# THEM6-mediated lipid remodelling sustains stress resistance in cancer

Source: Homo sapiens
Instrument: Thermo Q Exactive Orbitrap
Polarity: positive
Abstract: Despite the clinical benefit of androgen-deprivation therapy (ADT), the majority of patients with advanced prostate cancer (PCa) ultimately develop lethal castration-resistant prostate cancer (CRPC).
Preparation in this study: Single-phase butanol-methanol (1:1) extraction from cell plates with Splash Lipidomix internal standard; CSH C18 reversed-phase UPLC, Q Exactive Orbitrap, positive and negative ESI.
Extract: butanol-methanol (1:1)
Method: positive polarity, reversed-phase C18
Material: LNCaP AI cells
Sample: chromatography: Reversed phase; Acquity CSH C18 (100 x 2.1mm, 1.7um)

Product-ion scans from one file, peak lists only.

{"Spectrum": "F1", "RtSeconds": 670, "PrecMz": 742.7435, "productMz": [687.481,546.788,542.932,537.891,528.780,510.766,447.996,316.254,304.115,259.322,154.912,59.049], "y": [11,69,11,12,100,60,10,11,10,10,9,10]}

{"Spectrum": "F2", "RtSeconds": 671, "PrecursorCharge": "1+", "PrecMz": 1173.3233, "productMz": [1168.190,198.811,161.569,131.408,88.863,82.516], "y": [89,100,86,84,73,80]}

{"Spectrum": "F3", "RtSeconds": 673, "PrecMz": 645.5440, "productMz": [645.543,640.060,549.238,315.707,133.086,89.060,76.961,60.032,59.972], "y": [100,5,5,4,10,8,4,4,4]}

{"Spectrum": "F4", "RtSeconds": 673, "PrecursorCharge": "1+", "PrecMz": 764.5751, "productMz": [644.347,446.510,176.089,102.128,59.049], "y": [4,4,4,100,3]}

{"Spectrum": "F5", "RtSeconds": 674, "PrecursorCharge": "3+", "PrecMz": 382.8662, "productMz": [364.855,346.843,284.889,266.878,262.907,244.896,164.930,142.948], "y": [6,4,100,46,17,6,67,9]}

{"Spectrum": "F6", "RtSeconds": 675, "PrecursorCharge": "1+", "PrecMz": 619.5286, "productMz": [619.528,534.645,353.047,297.851,180.138,135.031,122.164,104.925,56.900], "y": [100,10,9,9,9,8,7,7,8]}

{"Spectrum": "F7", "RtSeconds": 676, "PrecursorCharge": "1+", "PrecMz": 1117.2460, "productMz": [1021.991,913.751,728.923,703.097,535.649,517.814,454.953,409.693,407.381,260.765,239.095,226.853,197.993,167.055,149.045,103.094], "y": [44,48,49,54,41,50,53,43,40,44,100,40,42,50,88,35]}

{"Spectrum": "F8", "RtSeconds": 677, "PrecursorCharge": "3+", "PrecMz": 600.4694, "productMz": [1118.305,904.131,762.354,756.853,415.254,404.848,386.838,368.827,345.039,321.374,284.889,273.009,221.139,177.112,133.086], "y": [3,3,3,3,32,100,22,3,2,2,5,2,2,12,20]}

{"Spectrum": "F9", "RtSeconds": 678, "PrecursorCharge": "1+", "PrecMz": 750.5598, "productMz": [709.379,88.112], "y": [2,100]}

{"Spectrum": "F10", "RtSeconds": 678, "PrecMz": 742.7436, "productMz": [600.834,546.790,528.778,510.768,460.482,116.936], "y": [8,49,100,40,7,7]}

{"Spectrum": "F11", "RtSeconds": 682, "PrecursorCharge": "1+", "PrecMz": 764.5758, "productMz": [552.284,453.892,359.977,224.177,102.128], "y": [3,3,3,3,100]}

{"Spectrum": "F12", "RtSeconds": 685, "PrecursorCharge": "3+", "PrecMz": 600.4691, "productMz": [1366.936,1194.916,1042.682,600.471,502.828,415.253,404.848,386.837,368.826,284.889,274.724,249.797,181.897,177.112,133.086], "y": [4,3,3,10,4,32,100,28,4,5,3,2,2,12,16]}

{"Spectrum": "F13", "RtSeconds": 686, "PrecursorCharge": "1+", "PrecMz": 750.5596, "productMz": [333.135,88.112,59.050], "y": [2,100,2]}

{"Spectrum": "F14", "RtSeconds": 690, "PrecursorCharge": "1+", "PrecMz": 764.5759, "productMz": [748.646,737.772,732.626,660.597,636.499,581.299,158.136,127.973,102.128,90.895], "y": [5,5,4,4,4,4,4,4,100,4]}

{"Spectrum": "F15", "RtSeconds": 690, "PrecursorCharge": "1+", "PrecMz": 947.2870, "productMz": [755.318,745.753,742.738,411.048,278.097,234.746,137.974,93.110], "y": [100,97,86,78,81,84,73,71]}

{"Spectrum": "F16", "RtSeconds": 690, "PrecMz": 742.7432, "productMz": [546.788,528.777,510.766,370.975,366.732,316.139,142.950,123.991,115.127,85.082,59.049], "y": [87,100,42,10,11,11,10,9,9,8,13]}

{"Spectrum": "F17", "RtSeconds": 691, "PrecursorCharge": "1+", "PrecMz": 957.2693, "productMz": [536.095,351.421,343.685,341.659,240.786,69.045], "y": [4,4,4,4,5,100]}

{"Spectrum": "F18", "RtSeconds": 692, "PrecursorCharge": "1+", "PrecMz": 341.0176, "productMz": [341.017,324.986,299.062,281.051,91.057,73.047], "y": [64,35,82,20,37,100]}

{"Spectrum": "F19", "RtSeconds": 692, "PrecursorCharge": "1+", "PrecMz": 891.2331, "productMz": [393.358,216.078,214.757,197.785,180.014,178.034,120.129,93.109], "y": [93,91,89,100,88,77,91,90]}

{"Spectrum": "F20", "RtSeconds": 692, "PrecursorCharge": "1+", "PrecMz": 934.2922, "productMz": [477.379,388.879,100.000,67.944], "y": [90,94,100,75]}

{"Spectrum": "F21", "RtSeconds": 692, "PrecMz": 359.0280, "productMz": [359.028,344.973,341.018,283.151,261.957,209.805,207.099,177.088,148.183,139.031,91.057,73.047,50.055], "y": [100,3,26,5,2,2,45,51,2,2,3,11,2]}

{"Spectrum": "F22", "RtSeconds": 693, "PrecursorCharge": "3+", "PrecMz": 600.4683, "productMz": [1046.265,981.173,600.469,546.783,415.254,404.848,386.837,368.827,327.201,284.887,177.112,133.086], "y": [3,3,5,3,32,100,24,3,4,5,10,18]}

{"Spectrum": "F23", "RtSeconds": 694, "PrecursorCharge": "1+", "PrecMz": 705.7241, "productMz": [705.718,686.111,505.703,436.418,435.430,270.315,184.133,135.907,103.084,59.994], "y": [100,10,9,14,17,18,36,9,8,7]}

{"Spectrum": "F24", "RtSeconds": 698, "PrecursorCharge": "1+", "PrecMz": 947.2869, "productMz": [737.659,247.394,211.515,121.969,105.597,98.657,89.394,74.113], "y": [100,90,98,95,89,93,92,86]}

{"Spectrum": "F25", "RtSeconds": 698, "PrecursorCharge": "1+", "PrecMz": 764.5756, "productMz": [559.661,513.738,298.259,149.909,102.128,83.891,60.081,59.061], "y": [4,4,4,4,100,4,4,3]}

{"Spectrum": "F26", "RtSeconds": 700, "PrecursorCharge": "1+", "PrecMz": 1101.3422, "productMz": [999.468,544.429,497.184,369.894,341.972,311.098,239.095,238.081,237.079,156.881,100.862], "y": [4,4,4,3,3,3,4,24,100,3,3]}

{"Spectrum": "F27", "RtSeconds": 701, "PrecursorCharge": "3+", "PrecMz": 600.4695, "productMz": [600.476,541.520,502.824,415.255,404.848,386.838,284.889,266.878,239.085,221.140,183.637,177.113,164.930,157.851,133.086], "y": [11,3,4,32,100,28,12,2,2,2,2,11,3,2,17]}

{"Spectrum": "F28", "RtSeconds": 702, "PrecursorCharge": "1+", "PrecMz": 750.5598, "productMz": [88.112], "y": [100]}

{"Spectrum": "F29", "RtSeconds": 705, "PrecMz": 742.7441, "productMz": [546.787,528.780,510.766,426.833,197.097,159.816], "y": [69,100,46,10,7,9]}

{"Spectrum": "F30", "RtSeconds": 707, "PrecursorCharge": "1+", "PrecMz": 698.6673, "productMz": [680.659,548.793,509.337,438.803,404.849,395.438,340.173,282.281,64.092,60.045], "y": [100,12,10,11,57,11,9,16,8,38]}

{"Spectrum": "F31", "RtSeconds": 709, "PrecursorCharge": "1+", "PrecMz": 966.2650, "productMz": [741.559,718.855,592.228,491.103,429.089,423.725,359.028,355.071,346.838,341.015,299.062,285.010,281.050,239.095,225.044,196.049,179.985,149.045,77.047,73.047], "y": [11,9,10,10,42,10,69,69,9,13,100,12,14,39,18,9,11,19,8,12]}

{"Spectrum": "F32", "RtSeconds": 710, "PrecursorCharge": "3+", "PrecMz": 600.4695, "productMz": [1777.354,1009.439,955.239,890.619,787.596,757.089,742.864,600.471,549.498,415.254,404.848,404.132,386.836,294.493,284.890,281.146,177.112,164.930,133.086], "y": [3,3,3,3,2,2,3,8,2,36,100,2,26,2,4,2,9,2,14]}

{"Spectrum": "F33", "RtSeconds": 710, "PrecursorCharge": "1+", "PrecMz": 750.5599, "productMz": [88.112], "y": [100]}

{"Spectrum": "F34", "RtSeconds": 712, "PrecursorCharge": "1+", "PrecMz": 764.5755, "productMz": [592.886,315.680,259.185,102.128,97.990,79.060,70.985,57.973], "y": [5,4,4,100,4,4,4,4]}

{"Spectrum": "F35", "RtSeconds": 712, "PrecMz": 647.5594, "productMz": [647.557,441.292,341.777,222.131,202.075,59.948,58.978,55.013], "y": [100,23,3,3,4,3,2,3]}

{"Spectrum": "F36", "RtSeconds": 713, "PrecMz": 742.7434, "productMz": [568.528,546.791,542.314,530.930,528.780,510.770,503.987,445.706,445.190,409.076,315.334,271.172,164.969], "y": [9,59,10,9,100,51,8,8,8,8,8,8,7]}

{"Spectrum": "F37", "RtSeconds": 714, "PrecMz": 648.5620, "productMz": [648.562,386.238,315.785,112.867,91.908,64.029,58.066], "y": [100,5,5,4,5,5,4]}

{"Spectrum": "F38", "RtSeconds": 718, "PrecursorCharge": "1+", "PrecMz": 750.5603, "productMz": [88.112], "y": [100]}

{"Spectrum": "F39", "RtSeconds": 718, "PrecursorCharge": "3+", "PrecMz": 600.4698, "productMz": [1450.179,1401.966,1081.853,930.437,600.470,415.255,404.847,386.837,371.228,329.260,284.887,177.112,133.086], "y": [3,4,3,3,11,36,100,30,2,2,4,5,19]}

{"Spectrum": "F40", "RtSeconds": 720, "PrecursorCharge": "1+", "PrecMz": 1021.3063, "productMz": [918.090,778.923,676.141,510.857,485.933,471.730,352.153,296.731,142.034,72.944], "y": [100,88,99,88,85,95,72,84,77,67]}

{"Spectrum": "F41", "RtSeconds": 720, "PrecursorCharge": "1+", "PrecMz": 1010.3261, "productMz": [311.098,237.079,193.090,179.199], "y": [4,100,2,2]}

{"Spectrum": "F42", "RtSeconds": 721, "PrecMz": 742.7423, "productMz": [582.739,546.786,528.779,510.768,449.032,408.819,310.717,65.070], "y": [9,56,100,62,9,8,8,6]}

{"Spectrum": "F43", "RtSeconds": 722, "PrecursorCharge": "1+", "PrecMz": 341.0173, "productMz": [341.017,324.986,299.062,281.051,91.057,73.047], "y": [32,23,100,22,28,58]}

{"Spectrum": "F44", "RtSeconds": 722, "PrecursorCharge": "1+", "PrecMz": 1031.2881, "productMz": [754.399,739.940,483.108,407.990,260.137], "y": [100,85,92,75,88]}

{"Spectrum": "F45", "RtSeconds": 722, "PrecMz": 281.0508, "productMz": [281.051,266.999,265.019,255.787,251.000,239.095,239.073,221.084,182.900,150.026,149.022,138.884,132.063,127.990,126.844,113.968,73.046], "y": [100,3,3,1,2,43,2,17,2,2,2,1,2,1,2,1,2]}

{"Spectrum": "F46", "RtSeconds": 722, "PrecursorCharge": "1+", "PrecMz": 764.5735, "productMz": [365.097,197.229,138.958,102.128,73.966], "y": [5,5,5,100,5]}

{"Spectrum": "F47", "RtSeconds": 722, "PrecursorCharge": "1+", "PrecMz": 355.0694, "productMz": [355.070,303.021,285.010,274.900,266.999,256.889,150.120,104.079,103.075,91.057,73.047,59.049], "y": [100,1,63,2,9,2,1,3,34,25,54,1]}

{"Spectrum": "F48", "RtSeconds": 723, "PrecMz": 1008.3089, "productMz": [969.255,920.846,771.805,589.186,453.986,348.920,332.048,179.057,84.073], "y": [76,83,73,100,92,85,89,78,67]}

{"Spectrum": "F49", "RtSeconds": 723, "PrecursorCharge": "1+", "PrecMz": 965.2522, "productMz": [675.699,436.430,384.036,359.028,314.834,299.060,224.198,140.988], "y": [96,96,87,100,89,98,80,74]}

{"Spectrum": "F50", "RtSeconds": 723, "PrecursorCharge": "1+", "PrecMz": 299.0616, "productMz": [299.062,281.051,250.882,175.796,172.877,159.143,63.077], "y": [100,25,2,2,2,2,1]}

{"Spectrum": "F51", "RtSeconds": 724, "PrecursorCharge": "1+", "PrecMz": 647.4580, "productMz": [647.459,441.295,416.917,338.006,212.923,138.864,68.056], "y": [100,8,2,2,2,1,1]}
